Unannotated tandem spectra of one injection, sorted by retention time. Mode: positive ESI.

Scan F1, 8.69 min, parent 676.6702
Product m/z, rel. int.
59.0633, 27
313.2667, 22
325.2814, 21
343.2986, 113
417.3329, 405
418.3445, 53
419.3463, 120
641.5829, 325
659.5934, 999

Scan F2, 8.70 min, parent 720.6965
Product m/z, rel. int.
59.0640, 66
184.0729, 188
341.3081, 55
342.3062, 136
343.3033, 74
391.2818, 57
417.3362, 78
418.3274, 62
418.3505, 124
419.3391, 245
579.5310, 999
603.5325, 70
605.5455, 866
685.5978, 514
702.6851, 68
703.4819, 72
703.6054, 491
703.6324, 185

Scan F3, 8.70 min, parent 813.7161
Product m/z, rel. int.
184.0724, 271
207.9960, 58
264.2672, 31
341.3026, 32
512.4237, 71
530.4260, 416
540.4497, 116
558.4600, 512
606.5503, 51
627.5366, 91
628.5363, 628
629.5425, 124
633.6332, 91
650.6126, 23
726.5125, 38
795.6848, 227
796.6876, 999
797.7026, 24

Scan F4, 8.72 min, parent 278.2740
Product m/z, rel. int.
98.9749, 39
121.0285, 41
149.0228, 999
158.0122, 79
205.0856, 159

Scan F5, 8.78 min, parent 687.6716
Product m/z, rel. int.
149.0229, 81
150.0246, 16
167.0327, 18
205.0864, 17
206.0866, 15
279.1576, 44
280.1615, 33
391.2819, 102
392.2880, 162
548.5386, 26
577.5182, 22
605.5426, 59
605.5738, 28
614.5710, 40
614.6030, 15
652.4011, 12
652.5128, 12
687.6696, 999

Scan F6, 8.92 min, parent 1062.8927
Product m/z, rel. int.
413.2641, 101
672.6232, 999

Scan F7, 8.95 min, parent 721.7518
Product m/z, rel. int.
59.0625, 17
88.1128, 274
184.0704, 10
266.2820, 14
339.2879, 77
340.2932, 85
397.2733, 107
421.3681, 64
422.3727, 97
451.2151, 12
580.5359, 63
606.5517, 81
616.6461, 16
634.6473, 121
686.6148, 332
704.6226, 103
719.2629, 9
721.7472, 999

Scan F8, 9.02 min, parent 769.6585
Product m/z, rel. int.
59.0635, 89
102.1272, 17
341.3038, 58
421.2618, 14
579.5208, 16
580.5219, 41
627.5329, 39
628.5361, 434
654.5418, 17
654.5644, 40
687.5790, 29
687.6273, 38
711.3487, 45
711.3843, 18
726.4925, 24
751.7025, 12
767.2160, 37
769.6584, 999

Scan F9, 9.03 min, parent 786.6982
Product m/z, rel. int.
88.1126, 61
184.0718, 162
207.9952, 32
579.5326, 15
579.5516, 10
601.4910, 14
601.5201, 38
606.6024, 7
617.3104, 11
699.5945, 22
743.4788, 8
768.6456, 10
786.6942, 999

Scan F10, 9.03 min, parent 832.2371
Product m/z, rel. int.
147.0651, 9
207.0343, 8
221.0832, 38
266.9956, 14
281.0519, 72
295.1018, 7
326.9653, 5
341.0175, 26
355.0685, 221
400.9833, 9
415.0348, 24
429.0877, 34
503.1075, 38
577.1228, 20
691.6679, 6
815.2171, 6
832.2382, 999

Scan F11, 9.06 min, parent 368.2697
Product m/z, rel. int.
88.1127, 999
89.1158, 420
90.1164, 71
102.1265, 25
199.9624, 74
266.9695, 27
266.9866, 22
281.1012, 27
308.1721, 29
322.3030, 22
323.3094, 108
368.2679, 534

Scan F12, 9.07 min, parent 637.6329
Product m/z, rel. int.
59.0633, 33
250.2510, 20
251.2503, 23
269.2622, 32
283.2660, 18
353.2752, 15
353.3232, 27
381.3040, 47
381.3204, 88
383.3271, 16
425.4305, 15
431.3543, 32
605.5669, 18
619.6066, 37
619.6277, 20
620.6028, 24
620.6459, 97
637.6302, 999

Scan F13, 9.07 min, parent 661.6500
Product m/z, rel. int.
301.1429, 57
340.2877, 21
345.3136, 25
346.3413, 40
360.3433, 38
369.3471, 30
419.3457, 57
421.3594, 21
421.3767, 21
626.6093, 999
643.6060, 101
643.6756, 26
644.4557, 32
644.6206, 38

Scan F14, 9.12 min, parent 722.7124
Product m/z, rel. int.
59.0636, 90
423.3473, 50
449.3696, 42
577.5232, 66
581.5455, 17
607.5612, 104
646.6476, 19
663.4370, 17
669.6704, 24
673.6534, 30
687.6851, 18
704.6893, 20
705.4934, 98
705.5368, 16
705.6712, 36
705.7254, 19
720.2731, 17
722.7104, 999

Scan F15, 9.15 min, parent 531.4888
Product m/z, rel. int.
81.0714, 7
123.1164, 55
458.4008, 15
494.9421, 43
495.4477, 20
531.4862, 999

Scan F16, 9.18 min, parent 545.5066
Product m/z, rel. int.
123.1155, 53
154.1192, 5
155.1158, 6
228.0823, 6
266.1726, 5
267.1164, 9
414.2844, 6
472.3997, 16
508.9617, 69
509.4557, 12
509.4734, 6
515.3922, 5
527.5584, 7
528.3342, 5
529.3794, 5
543.7655, 21
545.5015, 999

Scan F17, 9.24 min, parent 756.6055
Product m/z, rel. int.
337.2401, 174
397.2902, 16
636.5282, 7
696.5818, 338
756.6036, 999

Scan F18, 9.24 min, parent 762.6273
Product m/z, rel. int.
491.4083, 24
577.5149, 171
680.6188, 999
702.5991, 59
762.6180, 605

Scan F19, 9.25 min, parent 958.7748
Product m/z, rel. int.
301.1405, 249
663.4528, 25
680.6197, 999
958.7735, 404

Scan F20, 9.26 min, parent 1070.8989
Product m/z, rel. int.
413.2661, 725
414.2703, 23
663.4504, 44
680.6182, 753
681.6219, 19
969.8309, 56
1034.9362, 126
1070.8911, 999

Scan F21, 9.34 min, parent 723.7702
Product m/z, rel. int.
88.1134, 247
340.2900, 40
361.2754, 47
424.3854, 53
426.3968, 46
495.2651, 41
551.3294, 59
603.5406, 56
607.3914, 72
608.5722, 65
625.5176, 146
636.6650, 115
663.4544, 309
688.6321, 464
705.6919, 144
706.6636, 44
706.6991, 63
723.7689, 999

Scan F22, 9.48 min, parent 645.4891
Product m/z, rel. int.
175.1470, 16
177.1640, 15
197.0795, 172
231.2097, 17
237.1150, 10
303.1692, 11
367.2468, 26
441.2930, 10
460.2937, 24
501.4421, 26
507.3479, 11
509.3510, 29
563.4217, 22
613.4656, 15
627.4654, 31
627.4895, 24
627.5175, 12
645.4888, 999

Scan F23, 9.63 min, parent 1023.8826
Product m/z, rel. int.
59.0626, 17
184.0721, 111
741.6239, 6
767.6350, 10
769.6411, 5
769.6706, 5
1020.6026, 5
1023.8790, 999

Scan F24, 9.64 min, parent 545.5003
Product m/z, rel. int.
81.0714, 7
123.1174, 50
267.1215, 6
508.9651, 28
509.4601, 18
543.7607, 11
545.5032, 999

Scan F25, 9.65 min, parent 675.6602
Product m/z, rel. int.
360.3499, 132
397.2928, 37
577.5183, 72
640.6267, 999
658.6336, 20
675.6503, 379

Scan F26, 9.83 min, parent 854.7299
Product m/z, rel. int.
293.2270, 11
311.2344, 23
509.4536, 300
535.4726, 12
551.4997, 7
563.5374, 61
581.4465, 8
581.5450, 14
595.4741, 57
609.4879, 66
623.5132, 14
655.5533, 9
772.6497, 18
819.7656, 35
837.7019, 38
837.7900, 18
854.7242, 999

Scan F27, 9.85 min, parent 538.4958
Product m/z, rel. int.
69.0731, 6
123.1171, 61
175.1248, 19
177.0614, 24
209.0322, 20
264.2667, 23
283.2657, 6
462.2465, 30
478.2147, 85
480.2569, 23
497.2765, 32
503.3410, 16
520.4905, 47
520.5079, 77
521.4103, 73
521.5370, 97
538.5003, 999

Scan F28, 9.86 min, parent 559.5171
Product m/z, rel. int.
59.0630, 11
123.1156, 39
319.3346, 7
438.9304, 12
486.4460, 12
522.9656, 49
523.4604, 9
523.4844, 25
523.5170, 13
524.4438, 25
542.4133, 10
542.9114, 16
559.5186, 999

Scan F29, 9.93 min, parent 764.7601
Product m/z, rel. int.
59.0628, 52
102.1285, 57
265.2487, 16
385.2744, 18
578.5197, 19
579.5311, 482
580.5289, 10
580.5468, 10
623.4985, 31
663.4775, 18
715.7077, 11
729.7151, 14
729.7618, 10
747.7205, 24
747.7693, 15
764.7506, 999

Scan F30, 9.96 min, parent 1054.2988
Product m/z, rel. int.
184.0721, 65
185.0790, 12
221.0797, 31
281.0492, 62
355.0678, 145
369.1151, 21
415.0272, 21
415.0474, 17
429.0908, 78
489.0682, 20
503.1038, 38
577.1276, 26
811.6652, 25
887.6965, 16
994.6143, 11
994.7434, 11
1037.3279, 20
1054.2930, 999

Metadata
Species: Mus musculus
Study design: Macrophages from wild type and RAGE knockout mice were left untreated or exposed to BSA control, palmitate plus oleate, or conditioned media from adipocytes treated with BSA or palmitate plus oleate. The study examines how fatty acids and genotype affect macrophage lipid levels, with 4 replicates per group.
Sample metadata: method: QTOF positive mode; genotype: RAGE knockout; treatment: adipocyte conditioned medium, palmitate + oleate; material: macrophages
Project: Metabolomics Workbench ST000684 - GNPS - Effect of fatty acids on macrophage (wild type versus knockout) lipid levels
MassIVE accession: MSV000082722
